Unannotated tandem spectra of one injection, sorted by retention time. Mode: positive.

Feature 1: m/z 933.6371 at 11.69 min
Product m/z	933.6392	915.6259	885.6749	467.0817	377.1426	354.2411	160.8166	157.7995	154.1269	127.8894	91.9038	88.0048
Height	100	22	31	6	6	5	5	7	5	5	8	4

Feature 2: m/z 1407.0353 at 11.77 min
Product m/z	664.4569	663.4540	608.3950	607.3912	552.3310	551.3282	496.2698	495.2661	440.2076	439.2033	384.1437	383.1400	327.0787	197.0811
Height	55	57	30	49	27	46	52	100	25	57	5	20	4	13

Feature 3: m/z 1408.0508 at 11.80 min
Product m/z	664.4575	663.4546	608.3954	607.3917	552.3315	551.3288	496.2697	495.2659	440.2067	439.2036	384.1430	383.1409	327.0770	197.0810
Height	46	55	32	43	29	49	48	100	22	49	4	20	6	13

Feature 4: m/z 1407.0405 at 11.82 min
Product m/z	664.4567	663.4531	608.3950	607.3915	552.3326	551.3285	496.2694	495.2661	440.2084	439.2039	383.1412	197.0812
Height	54	70	37	47	28	55	48	100	18	50	20	12

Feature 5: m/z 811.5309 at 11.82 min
Product m/z	811.5319	749.5455	748.5411	747.5338	733.5173	679.4731	543.3412	475.2838	407.2175	366.7272	273.1086	272.1024	257.0794	219.0636	218.0552	91.9020
Height	44	5	18	100	8	9	7	16	12	4	4	9	20	5	7	5

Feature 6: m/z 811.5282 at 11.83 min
Product m/z	811.5272	748.5430	747.5327	679.4685	611.4131	475.2823	407.2189	272.1026	257.0787	219.0623	218.0556
Height	34	23	100	14	5	11	9	5	16	4	7

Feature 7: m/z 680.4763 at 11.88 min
Product m/z	663.4551	657.2078	607.3929	551.3278	502.7954	495.2663	439.2041	383.1418	331.8690	327.0784	204.2131	147.8488	114.0428	91.9042
Height	52	6	72	65	7	100	59	34	6	17	5	7	5	12

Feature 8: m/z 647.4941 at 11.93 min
Product m/z	647.4920	237.1093	193.1200
Height	100	18	96

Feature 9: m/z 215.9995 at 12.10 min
Product m/z	175.0348	173.9889	87.9771
Height	4	59	100

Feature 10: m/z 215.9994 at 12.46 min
Product m/z	173.9887	87.9771
Height	67	100

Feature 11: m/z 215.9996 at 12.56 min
Product m/z	173.9888	123.0801	87.9771
Height	72	4	100

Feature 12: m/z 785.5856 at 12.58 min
Product m/z	785.5864	515.3145	487.3203	472.8139	300.7132	175.0367	103.0811	98.9576	95.9636	90.9456
Height	100	49	29	5	4	49	4	4	5	5

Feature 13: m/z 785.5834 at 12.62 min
Product m/z	785.5832	531.1711	515.3159	487.3194	385.6555	323.8146	266.0935	187.0368	178.0916	175.0370
Height	100	5	60	33	5	4	6	6	5	50

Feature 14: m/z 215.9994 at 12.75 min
Product m/z	173.9887	87.9771
Height	67	100

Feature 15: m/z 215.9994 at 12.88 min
Product m/z	173.9886	111.1169	91.9047	87.9771
Height	61	4	5	100

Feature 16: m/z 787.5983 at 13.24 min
Product m/z	787.5989	623.5532	187.0368	91.9032
Height	77	11	100	6

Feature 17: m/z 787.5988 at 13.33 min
Product m/z	787.5975	623.5513	442.3878	187.0367	91.9045
Height	83	11	4	100	6

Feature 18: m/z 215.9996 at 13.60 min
Product m/z	173.9888	111.1167	87.9771
Height	65	4	100

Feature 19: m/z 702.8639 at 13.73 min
Product m/z	430.9153	362.9265	294.9393	226.9517	158.9643	90.9767
Height	7	24	7	100	44	31

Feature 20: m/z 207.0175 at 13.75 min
Product m/z	184.0016	165.9910	156.9908	133.9746	116.9720	115.9641
Height	16	8	10	40	7	100

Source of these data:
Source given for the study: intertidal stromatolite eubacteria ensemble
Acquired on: Q Exactive
Study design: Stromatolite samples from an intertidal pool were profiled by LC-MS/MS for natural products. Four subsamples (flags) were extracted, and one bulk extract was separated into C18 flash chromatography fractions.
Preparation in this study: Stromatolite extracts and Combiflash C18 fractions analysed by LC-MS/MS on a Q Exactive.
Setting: intertidal pool
Title: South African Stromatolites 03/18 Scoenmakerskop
